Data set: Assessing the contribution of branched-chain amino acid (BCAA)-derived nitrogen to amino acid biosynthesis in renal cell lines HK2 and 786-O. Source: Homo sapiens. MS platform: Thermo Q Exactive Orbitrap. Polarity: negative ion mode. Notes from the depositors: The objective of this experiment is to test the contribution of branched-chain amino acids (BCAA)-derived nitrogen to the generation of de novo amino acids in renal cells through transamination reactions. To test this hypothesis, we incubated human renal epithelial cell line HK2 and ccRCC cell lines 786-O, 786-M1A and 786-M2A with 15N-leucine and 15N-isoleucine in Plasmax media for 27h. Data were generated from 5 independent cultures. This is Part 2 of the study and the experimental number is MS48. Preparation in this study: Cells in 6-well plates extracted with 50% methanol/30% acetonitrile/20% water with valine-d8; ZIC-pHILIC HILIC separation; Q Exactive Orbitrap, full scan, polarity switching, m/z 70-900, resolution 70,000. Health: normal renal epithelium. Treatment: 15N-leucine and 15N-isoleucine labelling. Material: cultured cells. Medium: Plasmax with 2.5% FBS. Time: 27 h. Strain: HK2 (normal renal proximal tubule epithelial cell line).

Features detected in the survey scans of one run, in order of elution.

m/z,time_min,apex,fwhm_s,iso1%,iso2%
237.988,12.17,6.2e5,16,-,-
280.035,12.17,1.3e5,9,-,-
249.170,12.17,1.0e5,74,-,-
335.965,12.17,8.8e4,6,-,-
259.021,12.19,5.1e5,18,-,-
256.235,12.19,8.1e4,5,-,-
392.903,12.19,7.2e4,23,-,-
178.939,12.21,4.8e5,28,-,-
252.923,12.21,4.4e5,35,-,-
356.998,12.21,2.3e5,21,-,-
293.927,12.21,1.2e5,21,-,-
112.040,12.21,1.2e5,40,-,-
414.885,12.21,9.2e4,10,-,-
728.792,12.23,1.7e5,8,-,-
523.997,12.23,1.4e5,12,-,-
315.878,12.23,1.2e5,21,-,-
172.142,12.23,1.1e5,11,-,-
392.856,12.23,9.9e4,14,-,-
110.024,12.23,9.2e4,6,-,-
216.915,12.23,6.8e4,15,-,-
96.979,12.25,6.2e5,11,-,-
488.876,12.25,5.2e5,24,-,-
432.855,12.25,2.4e5,24,-,-
189.051,12.25,2.2e5,13,-,-
136.949,12.25,2.1e5,11,-,-
256.909,12.25,2.0e5,20,-,-
356.861,12.25,2.0e5,24,-,-
632.780,12.25,1.7e5,15,-,-
706.810,12.25,1.5e5,5,-,-
176.960,12.25,1.4e5,5,-,-
436.826,12.25,1.3e5,18,-,-
624.799,12.25,1.2e5,15,-,-
398.885,12.25,7.8e4,16,-,-
189.003,12.25,5.3e4,13,-,-
232.893,12.27,3.4e5,31,-,-
534.803,12.27,3.0e5,25,-,-
586.852,12.27,1.9e5,21,-,-
444.828,12.27,1.1e5,6,-,-
164.035,12.27,9.3e4,11,-,-
729.774,12.27,5.0e4,11,-,-
136.962,12.29,9.1e5,19,-,-
610.798,12.29,5.7e5,29,-,-
294.927,12.29,4.6e5,29,-,-
180.951,12.29,4.6e5,45,-,-
608.834,12.29,2.9e5,30,-,-
474.811,12.29,2.3e5,19,-,-
214.882,12.29,1.5e5,16,-,-
151.039,12.29,1.4e5,128,-,-
336.875,12.29,1.1e5,5,-,-
156.936,12.29,1.1e5,11,-,-
198.917,12.31,7.0e5,34,-,-
220.146,12.31,5.2e5,616,-,-
194.918,12.31,3.1e5,23,-,-
330.869,12.31,2.0e5,34,-,-
194.970,12.31,1.8e5,10,-,-
652.754,12.31,1.6e5,10,-,-
272.923,12.31,1.5e5,21,-,-
572.787,12.31,1.4e5,6,-,-
185.901,12.31,1.3e5,36,-,-
91.040,12.31,1.2e5,10,-,-
316.868,12.31,1.2e5,14,-,-
415.844,12.31,1.1e5,13,-,-
514.824,12.31,1.1e5,6,-,-
241.011,12.31,9.6e4,15,-,-
316.876,12.31,7.3e4,15,-,-
194.931,12.31,6.7e4,14,-,-
412.868,12.31,6.3e4,26,-,-
394.845,12.33,6.0e5,20,-,-
510.858,12.33,4.9e5,36,-,-
234.913,12.33,3.8e5,34,-,-
255.912,12.33,3.0e5,19,-,-
175.946,12.33,2.9e5,29,-,-
535.035,12.33,2.9e5,10,29,-
308.056,12.33,2.4e5,28,-,-
352.889,12.33,2.2e5,21,-,-
454.837,12.33,2.2e5,14,-,-
97.973,12.33,2.1e5,28,-,-
194.976,12.33,1.6e5,11,-,-
296.868,12.33,1.5e5,23,-,-
176.950,12.33,1.2e5,26,-,-
78.956,12.33,1.2e5,5,-,-
196.928,12.33,1.2e5,9,-,-
332.889,12.33,1.0e5,9,-,-
100.040,12.33,8.3e4,24,-,-
200.942,12.33,7.9e4,10,-,-
316.908,12.33,7.7e4,16,-,-
78.952,12.33,5.8e4,11,-,-
98.024,12.35,2.9e5,110,-,-
336.886,12.35,2.4e5,83,-,-
374.846,12.35,1.2e5,19,-,-
256.917,12.35,1.2e5,18,-,-
428.846,12.35,1.2e5,21,-,-
335.878,12.35,1.2e5,24,-,-
142.050,12.35,1.0e5,18,-,-
157.050,12.35,7.5e4,15,-,-
412.857,12.35,5.9e4,20,-,-
129.092,12.37,5.1e5,92,-,-
276.894,12.37,1.7e5,18,-,-
143.071,12.37,1.4e5,305,-,-
213.078,12.37,1.4e5,46,-,-
102.064,12.37,1.2e5,38,-,-
261.148,12.37,8.8e4,11,-,-
112.985,12.37,8.4e4,15,-,-
294.905,12.37,7.8e4,17,-,-
96.979,12.40,4.8e5,15,-,-
266.967,12.40,4.6e5,18,-,-
513.821,12.40,1.3e5,19,-,-
454.812,12.40,1.1e5,18,-,-
194.961,12.40,1.0e5,9,-,-
338.988,12.40,9.8e4,19,-,-
631.798,12.40,7.7e4,13,-,-
132.946,12.42,8.5e4,20,-,-
140.976,12.42,7.3e4,18,-,-
164.956,12.44,6.0e4,29,-,-
282.019,12.46,5.1e5,9,-,-
335.100,12.46,8.4e4,5,-,-
201.975,12.46,7.9e4,11,-,-
177.091,12.46,7.9e4,28,-,-
680.785,12.46,7.8e4,25,-,-
646.781,12.46,7.6e4,19,-,-
232.902,12.46,6.5e4,28,-,-
402.994,12.48,5.4e5,9,-,-
587.028,12.48,2.1e5,11,-,-
685.005,12.48,2.0e5,11,-,-
289.032,12.48,1.6e5,14,-,-
403.991,12.48,9.2e4,6,-,-
75.008,12.48,8.1e4,7,-,-
194.965,12.48,6.3e4,18,-,-
135.944,12.50,1.4e5,28,-,-
92.021,12.50,1.3e5,15,-,-
176.032,12.50,1.2e5,9,-,-
111.020,12.50,1.2e5,11,-,-
663.022,12.50,8.8e4,8,-,-
273.012,12.50,7.3e4,6,-,-
133.027,12.50,5.9e4,9,-,-
175.035,12.52,4.2e5,11,-,-
132.030,12.52,3.5e5,10,-,-
127.040,12.52,7.6e4,24,-,-
630.817,12.54,2.7e5,46,-,-
194.974,12.54,2.0e5,9,-,-
194.916,12.54,1.3e5,26,-,-
176.960,12.54,1.1e5,8,-,-
180.066,12.54,6.9e4,5,-,-
176.909,12.54,6.4e4,9,-,-
730.756,12.54,5.5e4,24,-,-
125.097,12.56,1.0e5,39,-,-
391.154,12.56,5.7e4,10,-,-
168.981,12.58,4.2e5,13,-,-
200.985,12.58,1.3e5,63,-,-
95.976,12.58,1.0e5,39,-,-
184.001,12.58,9.7e4,11,-,-
223.028,12.58,9.2e4,152,-,-
116.934,12.58,6.3e4,11,-,-
156.004,12.58,6.0e4,8,-,-
118.951,12.60,8.8e5,8,-,-
96.957,12.60,1.5e5,14,-,-
187.900,12.60,7.4e4,28,-,-
209.029,12.62,1.2e5,16,-,-
110.975,12.62,1.0e5,18,-,-
219.163,12.62,1.0e5,30,-,-
149.009,12.62,1.0e5,16,-,-
221.149,12.62,8.3e4,8,-,-
654.761,12.62,7.6e4,23,-,-
289.114,12.62,6.4e4,9,-,-
93.019,12.62,5.7e4,10,-,-
154.965,12.65,3.7e5,15,-,-
536.067,12.65,1.8e5,10,-,-
125.900,12.65,1.7e5,38,-,-
271.999,12.65,9.3e4,11,-,-
403.554,12.65,8.3e4,5,66,-
96.950,12.65,7.9e4,9,-,-
88.004,12.65,6.9e4,33,-,-
112.015,12.65,6.2e4,8,-,-
124.001,12.65,5.5e4,28,-,-
137.940,12.65,5.2e4,31,-,-
668.813,12.65,5.0e4,20,-,-
98.956,12.67,7.7e5,23,-,-
434.863,12.67,2.4e5,64,-,-
652.799,12.67,1.6e5,35,-,-
312.890,12.67,8.0e4,20,-,-
126.030,12.67,6.9e4,44,-,-
548.805,12.67,6.6e4,18,-,-
362.050,12.67,5.6e4,11,-,-
178.880,12.67,5.4e4,18,-,-
96.973,12.69,3.9e5,25,-,-
532.840,12.69,3.3e5,58,-,-
97.959,12.69,1.4e5,46,-,-
265.147,12.69,1.0e5,18,-,-
176.929,12.69,9.5e4,14,-,-
196.940,12.69,8.1e4,26,-,-
222.764,12.69,7.1e4,9,-,-
319.042,12.69,5.5e4,16,-,-
253.923,12.69,5.4e4,6,-,-
193.952,12.69,5.2e4,30,-,-
130.050,12.71,1.1e5,214,-,-
363.124,12.71,8.1e4,25,-,-
152.926,12.73,6.6e5,57,-,-
425.079,12.73,1.4e5,11,-,-
646.781,12.73,7.7e4,15,-,-
371.065,12.73,5.2e4,10,-,-
